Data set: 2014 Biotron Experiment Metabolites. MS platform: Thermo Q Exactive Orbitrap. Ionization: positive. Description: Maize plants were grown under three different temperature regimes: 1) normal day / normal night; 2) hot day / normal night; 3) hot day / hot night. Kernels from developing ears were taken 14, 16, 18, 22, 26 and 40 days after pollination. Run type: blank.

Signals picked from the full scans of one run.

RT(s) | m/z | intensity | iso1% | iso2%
651 | 102.0344 | 3.1e7 | - | -
651 | 81.5211 | 3.3e6 | - | -
651 | 110.5223 | 5.5e5 | - | -
653 | 81.5211 | 3.1e6 | - | -
653 | 333.1044 | 6.3e6 | 15 | 1
653 | 110.5224 | 6.0e5 | - | -
655 | 110.5224 | 5.3e5 | - | -
655 | 90.5266 | 2.6e6 | - | -
655 | 89.5073 | 5.7e5 | - | -
660 | 83.0612 | 2.4e7 | - | -
660 | 101.0717 | 6.1e6 | - | -
661 | 110.5222 | 5.7e5 | - | -
662 | 102.0344 | 2.8e7 | - | -
662 | 81.5211 | 3.1e6 | - | -
664 | 102.0344 | 2.8e7 | - | -
664 | 81.5211 | 3.0e6 | - | -
665 | 110.5222 | 5.4e5 | - | -
666 | 81.5211 | 3.0e6 | - | -
669 | 83.0612 | 2.0e7 | - | -
669 | 101.0718 | 6.0e6 | - | -
670 | 81.5211 | 2.8e6 | - | -
672 | 101.0717 | 6.2e6 | - | -
672 | 102.0344 | 2.5e7 | - | -
673 | 83.0612 | 2.0e7 | - | -
674 | 195.1748 | 9.9e5 | 15 | -
674 | 102.0344 | 2.7e7 | - | -
674 | 81.5211 | 2.9e6 | - | -
676 | 83.0612 | 2.0e7 | - | -
676 | 101.0717 | 6.3e6 | - | -
676 | 102.0344 | 2.5e7 | - | -
677 | 81.5211 | 2.8e6 | - | -
679 | 102.0344 | 2.5e7 | - | -
680 | 83.0612 | 2.1e7 | - | -
682 | 102.0344 | 2.4e7 | - | -
682 | 81.5212 | 2.7e6 | - | -
682 | 90.5266 | 2.1e6 | - | -
684 | 101.0718 | 6.5e6 | - | -
689 | 81.5212 | 2.5e6 | - | -
689 | 101.0718 | 6.7e6 | - | -
689 | 110.0208 | 5.6e6 | - | -
689 | 228.1964 | 1.1e6 | - | -
691 | 250.1778 | 1.2e6 | - | -
691 | 104.0310 | 5.7e5 | - | -
692 | 83.0612 | 2.1e7 | - | -
693 | 102.0345 | 2.2e7 | - | -
693 | 81.5213 | 2.5e6 | - | -
693 | 90.5267 | 1.9e6 | - | -
694 | 101.0719 | 6.8e6 | - | -
695 | 102.0346 | 2.2e7 | - | -
696 | 90.9774 | 6.9e5 | - | -
697 | 279.0943 | 5.4e5 | 23 | -
699 | 101.0719 | 6.9e6 | - | -
699 | 102.0346 | 2.1e7 | - | -
701 | 101.0719 | 6.9e6 | - | -
701 | 83.0613 | 2.2e7 | - | -
704 | 83.0613 | 2.4e7 | - | -
706 | 81.5212 | 2.1e6 | - | -
707 | 83.0613 | 2.2e7 | - | -
707 | 81.5212 | 2.0e6 | - | -
710 | 81.5212 | 2.1e6 | - | -
711 | 101.0718 | 7.6e6 | - | -
711 | 90.5267 | 1.6e6 | - | -
713 | 83.0612 | 2.3e7 | 0 | -
714 | 81.5212 | 2.0e6 | - | -
716 | 81.5212 | 1.9e6 | - | -
717 | 102.0345 | 1.8e7 | - | -
720 | 90.5267 | 1.4e6 | - | -
721 | 101.0718 | 7.8e6 | - | -
724 | 102.0345 | 1.8e7 | - | -
726 | 102.0345 | 1.7e7 | - | -
726 | 81.5212 | 1.7e6 | - | -
726 | 338.2668 | 9.2e5 | 20 | -
726 | 101.0718 | 7.8e6 | - | -
728 | 83.0612 | 2.3e7 | - | -
729 | 101.0717 | 7.8e6 | - | -
732 | 81.5212 | 1.7e6 | - | -
734 | 101.0718 | 8.0e6 | - | -
734 | 83.0612 | 2.3e7 | - | -
734 | 102.0345 | 1.5e7 | - | -
736 | 101.0718 | 8.2e6 | - | -
737 | 102.0345 | 1.5e7 | - | -
737 | 311.1856 | 6.3e5 | 18 | -
739 | 102.0344 | 1.5e7 | - | -
739 | 81.5211 | 1.6e6 | - | -
742 | 105.0430 | 3.0e6 | - | -
742 | 83.0612 | 2.7e7 | - | -
746 | 102.0344 | 1.4e7 | - | -
746 | 81.5212 | 1.4e6 | - | -
748 | 83.0612 | 2.4e7 | - | -
749 | 110.0206 | 3.8e6 | - | -
751 | 102.0344 | 1.3e7 | - | -
751 | 129.1279 | 7.0e5 | - | -
753 | 83.0612 | 2.5e7 | - | -
753 | 101.0717 | 8.7e6 | - | -
754 | 354.2850 | 2.1e6 | 18 | 3
756 | 83.0612 | 3.3e7 | - | -
756 | 101.0718 | 8.7e6 | - | -
756 | 81.5212 | 1.1e6 | - | -
757 | 83.0612 | 3.0e7 | - | -
757 | 81.5212 | 1.1e6 | - | -
758 | 74.0610 | 2.9e6 | - | -
758 | 102.0344 | 1.1e7 | - | -
760 | 81.5212 | 1.1e6 | - | -
761 | 101.0718 | 8.6e6 | - | -
761 | 362.3268 | 6.9e5 | 22 | 4
762 | 83.0612 | 2.9e7 | - | -
762 | 200.2013 | 1.3e7 | 13 | 1
762 | 81.5211 | 1.0e6 | - | -
763 | 199.1695 | 8.1e5 | 13 | -
764 | 81.5211 | 9.8e5 | - | -
765 | 101.0717 | 9.1e6 | - | -
769 | 101.0717 | 8.9e6 | - | -
769 | 74.0610 | 3.1e6 | - | -
769 | 81.5211 | 9.4e5 | - | -
770 | 90.5266 | 7.3e5 | - | -
772 | 102.0344 | 1.1e7 | - | -
772 | 236.2223 | 1.1e6 | 12 | -
773 | 219.1955 | 1.4e6 | 11 | -
773 | 90.5266 | 7.0e5 | - | -
773 | 83.0612 | 3.0e7 | - | -
773 | 295.1907 | 1.4e6 | 16 | -
776 | 101.0717 | 9.0e6 | - | -
777 | 81.5211 | 8.2e5 | - | -
778 | 83.0612 | 2.8e7 | - | -
779 | 81.5211 | 7.6e5 | - | -
779 | 101.0716 | 9.1e6 | - | -
780 | 81.5211 | 7.3e5 | - | -
780 | 83.0611 | 2.9e7 | - | -
781 | 102.0344 | 8.7e6 | - | -
781 | 74.0609 | 3.2e6 | - | -
783 | 81.5211 | 7.3e5 | - | -
785 | 90.5266 | 6.4e5 | - | -
787 | 81.5211 | 6.8e5 | - | -
788 | 74.0609 | 3.0e6 | - | -
788 | 83.0611 | 2.9e7 | - | -
789 | 250.1184 | 6.4e5 | 11 | -
790 | 102.0344 | 7.0e6 | - | -
790 | 81.5211 | 6.4e5 | - | -
793 | 102.0344 | 6.8e6 | - | -
793 | 81.5211 | 6.1e5 | - | -
796 | 335.1001 | 1.0e6 | 16 | 4
800 | 81.5211 | 5.9e5 | - | -
800 | 101.0715 | 9.3e6 | - | -
804 | 101.0715 | 9.2e6 | - | -
807 | 101.0716 | 9.7e6 | - | -
809 | 74.0609 | 3.3e6 | - | -
812 | 195.1018 | 1.9e6 | 11 | -
812 | 83.0612 | 3.3e7 | - | -
813 | 83.0612 | 3.2e7 | - | -
815 | 74.0609 | 3.3e6 | - | -
818 | 101.0715 | 9.9e6 | - | -
818 | 105.0429 | 3.7e6 | - | -
818 | 83.0611 | 3.4e7 | - | -
824 | 83.0612 | 3.9e7 | - | -
825 | 399.2502 | 2.2e6 | 20 | 3
825 | 421.2332 | 7.9e5 | 20 | 4
827 | 102.0344 | 3.6e6 | - | -
831 | 101.0715 | 1.0e7 | - | -
832 | 296.2586 | 2.2e6 | 18 | 2
832 | 318.2406 | 1.6e6 | 19 | 2
837 | 83.0612 | 3.5e7 | - | -
839 | 105.0429 | 3.6e6 | - | -
842 | 296.2586 | 1.2e6 | 23 | -
842 | 83.0612 | 3.6e7 | - | -
843 | 74.0609 | 3.2e6 | - | -
844 | 83.0612 | 3.6e7 | - | -
848 | 83.0611 | 3.5e7 | - | -
853 | 99.0560 | 1.5e6 | - | -
854 | 105.0430 | 3.8e6 | - | -
858 | 101.0715 | 1.0e7 | 0 | -
859 | 83.0612 | 4.1e7 | - | -
861 | 105.0429 | 4.3e6 | - | -
861 | 235.1695 | 7.1e5 | 15 | -
862 | 105.0429 | 4.0e6 | - | -
866 | 219.1747 | 6.8e5 | 16 | -
870 | 195.1748 | 1.0e6 | 13 | -
870 | 177.1639 | 6.8e5 | 14 | -
872 | 105.0429 | 4.5e6 | - | -
873 | 83.0612 | 4.1e7 | - | -
880 | 101.0715 | 1.1e7 | - | -
884 | 101.0715 | 1.0e7 | 0 | -
884 | 297.2422 | 7.2e5 | 21 | -
886 | 101.0715 | 1.0e7 | - | -
891 | 279.1590 | 1.0e6 | 18 | -
891 | 101.0715 | 1.0e7 | - | -
892 | 83.0611 | 4.1e7 | - | -
892 | 340.3571 | 8.6e5 | 27 | 4
897 | 105.0429 | 4.4e6 | - | -
902 | 83.0612 | 4.2e7 | - | -
906 | 101.0715 | 1.1e7 | - | -
911 | 101.0715 | 1.1e7 | - | -
917 | 101.0714 | 1.1e7 | - | -
918 | 101.0715 | 1.1e7 | - | -
923 | 83.0612 | 4.2e7 | - | -
923 | 280.2639 | 8.3e5 | 20 | -
924 | 475.3452 | 6.9e5 | 33 | -
926 | 101.0715 | 1.2e7 | - | -
926 | 105.0429 | 5.3e6 | - | -
927 | 83.0612 | 4.3e7 | - | -
927 | 782.5699 | 1.1e6 | 53 | -
928 | 83.0612 | 4.1e7 | - | -
928 | 101.0715 | 1.2e7 | - | -
930 | 83.0611 | 4.3e7 | - | -
930 | 101.0715 | 1.2e7 | - | -
931 | 101.0715 | 1.2e7 | - | -
934 | 83.0612 | 4.3e7 | - | -
942 | 83.0611 | 4.2e7 | - | -
959 | 83.0611 | 4.2e7 | - | -
961 | 560.4707 | 6.0e5 | - | -
962 | 101.0715 | 1.3e7 | - | -
968 | 83.0611 | 4.1e7 | - | -
971 | 105.0429 | 4.7e6 | - | -
972 | 101.0714 | 1.4e7 | - | -
976 | 111.0207 | 5.5e5 | - | -
977 | 256.2635 | 6.7e5 | 17 | -
979 | 105.0429 | 5.2e6 | - | -
980 | 101.0715 | 1.4e7 | - | -
982 | 105.0429 | 5.1e6 | - | -
984 | 282.2796 | 2.9e6 | 20 | -
984 | 434.2306 | 1.7e6 | 29 | -
984 | 565.4274 | 5.6e5 | 42 | -
984 | 101.0715 | 1.4e7 | 0 | -
990 | 101.0715 | 1.4e7 | - | -
991 | 110.0205 | 3.6e6 | - | -
991 | 543.4440 | 6.5e5 | 38 | -
992 | 83.0612 | 4.2e7 | - | -
992 | 101.0715 | 1.4e7 | - | -
996 | 83.0612 | 4.4e7 | - | -
996 | 101.0715 | 1.6e7 | - | -
996 | 105.0429 | 6.1e6 | - | -
997 | 101.0715 | 1.6e7 | 0 | -
997 | 282.2796 | 8.6e5 | - | -
998 | 105.0429 | 6.7e6 | - | -
999 | 101.0715 | 1.7e7 | - | -
999 | 105.0429 | 7.0e6 | - | -
999 | 83.0612 | 4.8e7 | - | -
1000 | 101.0715 | 1.9e7 | - | -
1001 | 83.0612 | 5.0e7 | - | -
1003 | 101.0715 | 2.0e7 | 0 | -
1004 | 83.0611 | 5.5e7 | - | -
1007 | 101.0715 | 2.5e7 | - | -
1007 | 105.0429 | 1.1e7 | - | -
1007 | 788.6096 | 1.5e6 | - | -
1008 | 786.6024 | 1.1e7 | - | -
1008 | 760.5814 | 2.1e6 | 32 | -
1008 | 83.0612 | 5.9e7 | - | -
1008 | 808.5849 | 1.6e6 | 47 | -
1009 | 105.0429 | 1.2e7 | - | -
1009 | 104.1075 | 1.2e6 | - | -
1009 | 81.0456 | 9.4e5 | - | -
1009 | 95.0609 | 6.9e5 | - | -
1011 | 101.0715 | 2.6e7 | - | -
1011 | 83.0611 | 5.9e7 | - | -
1011 | 787.6028 | 5.3e6 | - | -
1012 | 111.0921 | 6.2e5 | - | -
1014 | 110.0718 | 8.6e5 | - | -
1014 | 125.0824 | 6.3e5 | 7 | -
1014 | 123.0920 | 6.0e5 | - | -
1015 | 83.0612 | 5.9e7 | - | -
1015 | 759.5726 | 5.1e6 | - | -
1015 | 144.9822 | 6.7e5 | - | -
1015 | 109.0764 | 7.5e5 | 7 | -
1016 | 489.3607 | 1.3e6 | 27 | 4
1017 | 83.0612 | 5.9e7 | 5 | -
1017 | 101.0715 | 2.7e7 | 5 | -
1017 | 247.1666 | 5.8e5 | - | -
1018 | 110.0204 | 3.2e6 | - | -
1018 | 105.0429 | 1.2e7 | - | -
1018 | 781.5562 | 7.4e5 | - | -
1019 | 83.0612 | 5.8e7 | - | -
1019 | 101.0715 | 2.8e7 | - | -
1019 | 124.0873 | 4.2e6 | 6 | -
1020 | 106.0462 | 5.7e5 | - | -
1020 | 83.0612 | 5.8e7 | - | -
1020 | 758.5707 | 1.1e7 | - | -
1020 | 784.5872 | 2.9e6 | 48 | -
1020 | 780.5536 | 1.5e6 | - | -
1020 | 98.0719 | 7.7e5 | - | -
1020 | 101.0715 | 2.7e7 | - | -
1020 | 97.0766 | 9.0e5 | - | -
1024 | 81.0455 | 7.6e5 | - | -
1025 | 83.0611 | 1.4e6 | - | -
1026 | 108.0687 | 1.0e7 | - | -
1026 | 94.0532 | 1.6e6 | - | -
1027 | 107.0611 | 8.7e6 | - | -
1027 | 94.0533 | 7.7e6 | - | -
1027 | 99.0560 | 2.0e6 | 5 | -
1027 | 140.0820 | 6.2e5 | 6 | -
1028 | 83.0612 | 4.5e6 | - | -
1028 | 125.0713 | 1.5e6 | 7 | 5
1028 | 84.0564 | 1.2e6 | 5 | -
1028 | 124.0873 | 2.0e6 | 7 | -
1029 | 163.0979 | 6.9e5 | 8 | -
1029 | 108.0687 | 2.6e7 | 7 | -
1029 | 81.0456 | 1.2e7 | - | -
1029 | 174.0904 | 7.5e6 | 9 | -
1029 | 190.1088 | 5.7e5 | 10 | -
1030 | 94.0532 | 2.1e7 | - | -
1030 | 176.1058 | 2.7e7 | 9 | -
1030 | 107.0610 | 1.6e7 | - | -
1030 | 179.0929 | 1.2e7 | 9 | -
1030 | 81.0455 | 1.1e7 | - | -
1030 | 112.0636 | 8.7e6 | 5 | -
1030 | 167.0931 | 7.1e6 | 7 | -
1030 | 98.0481 | 1.8e6 | 4 | 1
1030 | 95.0610 | 9.4e5 | - | -
1030 | 188.1059 | 8.8e5 | 9 | -
1030 | 122.0718 | 8.0e5 | 11 | -
1030 | 138.0663 | 5.7e5 | 8 | -
1031 | 92.0376 | 1.9e6 | - | -
1033 | 94.0533 | 2.3e7 | - | -
1033 | 81.0455 | 1.1e7 | - | -
1034 | 95.0609 | 1.1e6 | - | -
1036 | 94.0532 | 3.8e7 | - | -
1036 | 107.0610 | 2.0e7 | - | -
1036 | 132.0560 | 3.2e6 | - | -
1036 | 81.0455 | 1.1e7 | - | -
1039 | 122.0590 | 8.3e5 | - | -
1040 | 94.0532 | 3.9e7 | - | -
1040 | 81.0455 | 1.3e7 | - | -
1042 | 107.0610 | 1.7e7 | - | -
1042 | 85.0404 | 1.5e7 | - | -
1042 | 81.0456 | 1.4e7 | - | -
1044 | 94.0532 | 4.6e7 | - | -
1044 | 81.0456 | 1.5e7 | - | -
1045 | 85.0404 | 1.6e7 | - | -
1046 | 95.0609 | 2.1e6 | - | -
1046 | 81.0456 | 1.7e7 | - | -
1048 | 95.0609 | 2.1e6 | - | -
1049 | 81.0456 | 1.6e7 | - | -
1049 | 85.0404 | 1.8e7 | - | -
